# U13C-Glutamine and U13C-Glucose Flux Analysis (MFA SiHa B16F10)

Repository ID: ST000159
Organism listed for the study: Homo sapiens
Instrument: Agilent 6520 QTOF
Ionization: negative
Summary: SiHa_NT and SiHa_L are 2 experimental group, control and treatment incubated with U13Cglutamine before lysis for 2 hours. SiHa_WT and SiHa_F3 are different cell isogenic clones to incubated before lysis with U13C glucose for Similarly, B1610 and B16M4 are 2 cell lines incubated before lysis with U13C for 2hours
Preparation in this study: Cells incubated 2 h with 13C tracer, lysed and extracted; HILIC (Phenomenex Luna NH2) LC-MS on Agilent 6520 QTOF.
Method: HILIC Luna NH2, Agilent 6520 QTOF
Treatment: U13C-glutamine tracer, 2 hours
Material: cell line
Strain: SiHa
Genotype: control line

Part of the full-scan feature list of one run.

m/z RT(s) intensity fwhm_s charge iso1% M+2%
372.138 244 2.7e3 79 - - -
558.177 244 1.6e3 112 - - -
465.158 245 1.6e3 5 - - -
309.103 245 1.5e3 28 - - -
277.133 245 1.4e3 15 - - -
815.562 245 1.4e3 39 - - -
559.185 245 1.3e3 40 - - -
284.167 245 1.3e3 34 - - -
87.010 246 2.3e3 59 - - -
299.258 246 2.3e3 15 - - -
413.133 246 1.2e3 9 - - -
299.143 247 3.3e3 42 - - -
407.263 247 1.6e3 19 - - -
816.552 247 1.1e3 39 - - -
826.560 247 1.0e3 54 - - -
509.291 248 2.4e3 21 - - -
935.638 248 1.0e3 30 1 81 -
882.522 249 2.5e3 21 - - -
449.276 249 2.1e3 19 - - -
219.043 249 2.0e3 6 - - -
213.186 249 1.8e3 31 - - -
225.185 249 1.8e3 24 - - -
773.551 250 1.4e3 5 - - -
472.198 250 1.2e3 33 - - -
249.077 251 1.6e3 64 - - -
243.069 251 1.5e3 31 - - -
232.925 251 1.0e3 57 - - -
183.076 252 1.9e3 53 - - -
163.059 252 1.4e3 63 - - -
57.036 252 1.3e3 75 - - -
479.314 252 1.0e3 36 - - -
209.072 252 1.0e3 10 - - -
218.039 253 1.4e3 28 - - -
873.595 253 1.1e3 4 1 59 -
483.289 253 1.1e3 12 - - -
624.418 254 1.7e3 25 - - -
298.989 254 1.6e3 26 - - -
270.152 254 1.3e3 32 - - -
895.575 254 1.1e3 16 - - -
297.236 255 2.7e3 21 - - -
855.504 255 1.4e3 28 - - -
277.138 255 1.3e3 7 - - -
865.577 255 1.1e3 15 1 80 -
869.552 256 2.7e3 20 1 59 92
805.489 256 2.6e3 20 1 46 -
299.258 256 2.4e3 18 - - -
151.045 256 2.3e3 17 - - -
226.073 256 1.4e3 13 - - -
362.013 256 1.1e3 48 - - -
341.111 257 1.3e3 9 - - -
188.988 257 1.2e3 18 - - -
535.185 257 9.8e2 23 - - -
199.170 258 3.3e3 39 - - -
358.134 258 2.3e3 30 - - -
401.128 258 1.5e3 25 - - -
119.135 258 1.3e3 70 - - -
897.573 258 1.1e3 10 - - -
225.077 258 1.1e3 9 - - -
121.041 258 1.0e3 17 - - -
307.085 259 2.1e3 53 - - -
414.141 259 1.6e3 26 - - -
845.549 259 1.4e3 26 1 61 -
120.038 260 3.1e3 88 - - -
424.202 260 2.4e3 25 - - -
357.133 260 2.2e3 19 - - -
247.061 260 2.0e3 104 - - -
843.538 260 1.4e3 21 - - -
414.142 261 1.6e3 22 1 43 -
819.525 261 1.3e3 24 - - -
872.555 261 1.2e3 21 - - -
224.088 262 2.1e3 17 - - -
136.017 262 2.1e3 18 - - -
215.164 262 1.2e3 26 - - -
363.019 262 1.0e3 9 - - -
355.119 263 2.6e3 14 - - -
482.293 263 2.1e3 30 - - -
166.051 263 1.6e3 33 - - -
777.550 263 1.5e3 42 - - -
427.128 263 1.5e3 74 - - -
291.100 263 1.1e3 46 - - -
452.105 264 1.6e3 33 - - -
822.546 264 1.2e3 13 - - -
318.102 264 1.1e3 7 - - -
537.200 264 1.1e3 13 - - -
865.571 264 1.0e3 17 - - -
275.105 264 1.0e3 56 - - -
821.530 265 2.2e3 25 - - -
343.161 265 1.6e3 22 - - -
471.082 265 1.2e3 53 1 48 -
272.105 265 1.1e3 9 - - -
847.552 266 3.3e3 17 1 54 -
873.557 266 2.6e3 19 - - -
285.042 266 2.3e3 21 - - -
249.071 266 1.3e3 10 - - -
471.077 266 1.2e3 26 - - -
169.070 267 1.8e3 43 - - -
899.564 267 1.5e3 13 - - -
398.125 268 1.4e3 11 - - -
240.078 269 2.4e3 29 - - -
290.041 269 2.3e3 57 - - -
838.544 269 1.7e3 34 - - -
374.176 269 1.3e3 14 - - -
822.536 270 1.1e3 11 - - -
235.179 270 1.0e3 10 - - -
243.068 271 1.8e3 20 - - -
874.560 271 1.4e3 23 - - -
210.075 272 1.8e3 67 - - -
899.569 273 1.5e3 36 1 56 -
244.138 274 1.7e3 27 - - -
138.052 274 1.2e3 6 - - -
388.184 275 1.6e3 16 - - -
141.019 275 1.3e3 37 - - -
458.190 275 1.1e3 51 - - -
185.154 277 2.0e3 32 - - -
271.227 280 2.2e3 49 - - -
138.020 280 2.1e3 24 - - -
444.404 280 1.4e3 22 - - -
374.177 281 1.8e3 21 - - -
388.175 281 1.4e3 11 - - -
275.103 281 1.2e3 12 - - -
568.493 281 1.1e3 18 1 41 -
258.077 282 2.0e3 12 - - -
272.103 282 1.7e3 48 - - -
146.077 282 1.4e3 9 - - -
286.105 282 1.2e3 15 - - -
138.053 282 1.0e3 18 - - -
273.100 284 1.0e3 22 - - -
232.059 284 9.9e2 36 - - -
235.181 286 1.9e3 29 - - -
290.042 286 1.8e3 10 - - -
333.113 286 1.3e3 9 - - -
389.308 287 2.0e3 36 - - -
258.073 287 1.6e3 6 - - -
802.559 287 1.5e3 80 1 56 -
205.159 288 1.4e3 24 - - -
594.508 289 1.3e3 21 - - -
601.232 289 1.1e3 46 - - -
407.155 290 2.3e3 31 1 30 -
212.078 290 2.2e3 41 - - -
840.568 290 1.5e3 83 - - -
738.506 290 1.2e3 60 1 53 -
821.556 290 1.1e3 36 - - -
243.075 291 1.4e3 18 - - -
273.099 291 1.0e3 7 - - -
873.614 292 2.8e3 4 - - -
338.037 292 2.8e3 59 - - -
847.611 292 2.8e3 28 - - -
356.125 292 2.5e3 11 - - -
319.110 292 2.3e3 20 - - -
360.016 292 1.0e3 37 - - -
118.076 293 2.6e3 71 - - -
318.115 294 2.6e3 18 - - -
374.170 294 1.5e3 5 - - -
451.161 294 1.1e3 11 - - -
286.100 295 1.2e3 16 - - -
914.586 296 1.6e3 31 - - -
271.222 296 1.4e3 13 - - -
922.636 296 1.3e3 40 - - -
282.035 297 1.8e3 9 - - -
848.613 297 1.7e3 32 - - -
479.174 297 1.4e3 52 - - -
142.065 297 1.1e3 9 - - -
247.052 297 1.0e3 8 - - -
330.111 298 2.3e3 15 - - -
688.491 298 2.2e3 33 1 32 -
895.617 298 2.0e3 34 - - -
287.102 298 1.4e3 31 - - -
103.055 298 1.3e3 41 - - -
873.625 299 3.0e3 22 1 60 -
849.557 299 2.3e3 38 - - -
283.114 299 1.5e3 10 - - -
716.517 299 1.1e3 35 - - -
185.116 299 1.1e3 18 - - -
272.099 300 1.5e3 42 - - -
146.075 300 1.4e3 34 - - -
407.160 301 2.4e3 29 - - -
875.576 301 2.0e3 27 1 48 -
391.150 301 1.4e3 8 - - -
913.580 302 2.4e3 50 - - -
205.085 302 2.0e3 9 - - -
93.035 302 2.0e3 60 - - -
773.532 302 2.0e3 30 - - -
896.620 302 1.5e3 33 - - -
299.079 302 1.4e3 11 - - -
874.630 302 1.4e3 17 - - -
391.156 302 1.3e3 10 - - -
506.186 302 1.3e3 46 - - -
284.036 302 1.0e3 10 - - -
921.633 303 2.2e3 34 - - -
148.154 303 1.1e3 14 - - -
961.646 303 1.1e3 30 1 46 -
935.631 303 1.0e3 29 1 53 -
311.140 304 2.2e3 38 - - -
146.028 304 1.9e3 176 - - -
247.047 304 1.7e3 15 - - -
850.563 305 1.3e3 33 - - -
422.178 306 2.3e3 56 - - -
227.997 306 1.6e3 19 - - -
960.643 307 1.7e3 31 - - -
333.107 307 1.1e3 6 - - -
818.565 308 3.3e3 50 - - -
335.108 308 2.3e3 45 - - -
793.545 308 1.5e3 58 1 52 -
934.626 308 1.4e3 28 - - -
275.108 308 1.4e3 26 - - -
370.128 308 1.1e3 14 - - -
286.100 308 1.1e3 44 - - -
199.168 308 1.1e3 15 - - -
429.159 309 2.4e3 36 - - -
319.106 309 1.5e3 29 - - -
352.129 309 1.3e3 9 - - -
867.589 309 1.3e3 38 - - -
284.032 309 1.2e3 9 - - -
772.528 310 3.2e3 30 - - -
385.154 310 2.2e3 40 1 32 -
325.174 310 1.4e3 15 - - -
155.948 310 1.1e3 8 - - -
159.097 310 1.0e3 10 - - -
353.136 310 1.0e3 11 - - -
246.074 311 2.5e3 55 - - -
483.171 311 1.8e3 30 - - -
819.561 311 1.6e3 60 - - -
364.185 311 1.3e3 31 - - -
374.174 311 1.2e3 8 - - -
165.191 311 1.0e3 36 - - -
866.584 312 2.5e3 39 - - -
353.047 312 1.3e3 22 - - -
243.079 312 1.2e3 8 - - -
443.133 312 1.1e3 18 - - -
500.290 312 1.1e3 31 - - -
260.059 312 1.0e3 45 - - -
901.581 313 2.3e3 27 1 63 24
203.002 313 1.0e3 34 - - -
441.134 314 2.2e3 30 - - -
177.042 314 1.6e3 56 - - -
249.033 314 1.2e3 21 - - -
357.135 314 1.2e3 26 - - -
222.021 314 1.1e3 34 - - -
299.071 315 1.7e3 22 - - -
370.124 315 1.3e3 27 - - -
152.043 315 1.3e3 95 - - -
333.109 315 1.3e3 10 - - -
892.596 315 1.2e3 29 - - -
461.189 316 2.4e3 44 - - -
334.145 316 2.4e3 43 - - -
283.106 316 1.8e3 11 - - -
142.066 316 1.8e3 37 - - -
247.044 316 1.6e3 10 - - -
287.105 316 1.3e3 8 - - -
398.120 316 1.3e3 39 - - -
913.594 316 1.2e3 11 - - -
471.079 316 1.0e3 26 - - -
172.106 317 1.6e3 31 - - -
555.158 317 1.3e3 28 - - -
391.148 317 1.3e3 8 - - -
261.055 317 1.3e3 27 - - -
383.320 317 9.9e2 8 - - -
377.143 318 1.3e3 25 - - -
117.017 318 1.1e3 21 - - -
415.154 319 2.5e3 40 - - -
289.059 319 1.8e3 68 - - -
282.036 320 2.6e3 57 - - -
499.292 320 2.3e3 34 - - -
547.170 320 2.2e3 17 - - -
325.177 320 1.0e3 21 - - -
413.130 321 1.1e3 36 - - -
258.920 321 1.1e3 32 - - -
330.110 322 2.5e3 50 - - -
740.523 322 1.8e3 45 1 52 -
309.067 323 1.0e3 13 - - -
724.518 324 1.6e3 37 - - -
159.099 324 1.5e3 50 - - -
294.116 324 1.4e3 9 - - -
298.140 324 1.2e3 16 - - -
382.093 324 9.8e2 38 - - -
377.062 325 1.6e3 28 - - -
360.012 325 1.1e3 38 - - -
235.180 326 1.5e3 75 - - -
391.153 326 1.1e3 10 - - -
117.019 327 1.5e3 27 - - -
361.123 328 1.0e3 20 - - -
274.053 328 1.0e3 44 - - -
332.112 329 1.3e3 56 - - -
146.031 330 1.6e3 11 - - -
241.038 330 1.5e3 13 - - -
241.078 330 1.5e3 14 - - -
322.007 330 1.2e3 30 - - -
185.116 330 1.0e3 34 - - -
225.066 331 3.2e3 60 - - -
398.123 332 1.2e3 16 - - -
239.215 332 1.1e3 12 - - -
125.024 334 2.9e3 157 - - -
672.494 334 1.0e3 29 1 53 -
174.057 334 9.9e2 11 - - -
275.105 335 1.4e3 49 - - -
407.155 335 1.1e3 13 - - -
843.593 336 1.8e3 76 - - -
499.288 336 1.1e3 8 - - -
360.118 337 2.9e3 66 - - -
865.579 338 1.7e3 11 - - -
311.145 338 1.4e3 20 - - -
197.024 338 1.4e3 9 - - -
258.921 338 1.1e3 14 - - -
546.142 338 1.1e3 14 - - -
382.098 338 1.0e3 16 - - -
141.018 339 2.9e3 85 - - -
116.169 339 1.3e3 27 - - -
241.077 340 1.4e3 6 - - -
337.062 341 2.0e3 28 - - -
377.079 341 1.1e3 13 - - -
230.046 341 1.1e3 37 - - -
845.582 341 1.0e3 43 - - -
157.086 342 1.1e3 31 - - -
261.058 343 1.7e3 41 - - -
915.597 343 1.1e3 57 - - -
239.214 344 1.0e3 22 - - -
148.154 344 1.0e3 15 - - -
774.549 345 2.8e3 58 - - -
350.090 345 2.2e3 34 - - -
177.041 345 2.0e3 82 - - -
241.073 345 1.6e3 17 - - -
152.039 345 1.1e3 21 - - -
499.293 345 1.1e3 5 - - -
290.072 345 1.0e3 12 - - -
436.159 346 2.9e3 45 - - -
294.113 346 1.7e3 26 - - -
156.945 346 9.9e2 53 - - -
298.989 348 1.2e3 46 - - -
289.058 349 1.8e3 13 - - -
724.524 349 1.1e3 9 - - -
341.109 350 1.2e3 23 - - -
698.510 351 1.1e3 64 1 45 -
826.592 352 1.5e3 51 - - -
289.060 353 1.7e3 14 - - -
377.082 354 1.2e3 5 - - -
290.074 354 1.0e3 5 - - -
341.114 354 1.0e3 18 - - -
319.095 355 1.3e3 14 - - -
253.017 358 1.1e3 29 - - -
853.609 358 1.0e3 27 - - -
778.562 359 2.3e3 61 1 47 31
310.999 359 1.2e3 24 - - -
319.101 360 1.5e3 11 - - -
174.060 361 1.3e3 16 - - -
852.605 362 1.8e3 24 - - -
377.083 362 1.1e3 16 - - -
662.228 363 1.8e3 60 - - -
441.131 363 1.2e3 8 - - -
828.576 363 1.0e3 94 1 53 -
830.589 364 2.1e3 47 1 52 52
802.591 364 2.0e3 45 1 65 -
392.290 365 1.2e3 88 - - -
168.050 365 1.0e3 8 - - -
997.013 366 1.7e3 210 - - -
468.152 366 1.7e3 60 - - -
404.105 366 1.3e3 36 - - -
546.132 366 1.1e3 32 - - -
724.527 366 1.0e3 8 - - -
289.057 367 1.9e3 15 - - -
146.081 369 1.6e3 80 - - -
319.104 370 1.5e3 17 - - -
331.267 372 1.7e3 154 - - -
275.107 372 1.2e3 6 - - -
724.519 372 1.1e3 22 - - -
272.101 372 1.1e3 41 - - -
869.608 372 1.0e3 47 - - -
232.924 376 2.3e3 30 - - -
173.094 377 1.6e3 7 - - -
328.117 379 2.3e3 6 - - -
285.045 379 1.8e3 75 - - -
310.131 379 1.1e3 13 - - -
599.315 380 2.8e3 88 - - -
171.134 380 1.7e3 23 - - -
852.610 380 1.3e3 13 1 67 -
359.120 380 1.2e3 13 - - -
599.231 381 1.1e3 34 - - -
129.088 382 1.1e3 36 - - -
366.111 382 1.0e3 15 - - -
353.081 383 1.2e3 13 - - -
115.075 383 1.0e3 75 - - -
430.061 384 2.9e3 66 - - -
868.605 384 1.6e3 63 - - -
243.082 385 2.1e3 102 - - -
336.897 385 1.8e3 114 1 33 -
302.102 385 1.2e3 33 - - -
398.119 385 1.2e3 77 - - -
600.318 385 9.8e2 30 - - -
292.072 386 2.1e3 86 - - -
844.581 386 1.6e3 73 - - -
328.115 387 2.1e3 18 - - -
232.922 388 2.2e3 7 - - -
242.168 388 1.4e3 10 - - -
194.938 388 1.1e3 39 - - -
241.070 388 9.9e2 10 - - -
253.018 389 1.4e3 67 - - -
292.890 390 1.9e3 88 - - -
421.176 390 1.8e3 36 - - -
249.029 390 1.5e3 16 - - -
168.053 390 1.2e3 29 - - -
282.036 390 1.2e3 37 - - -
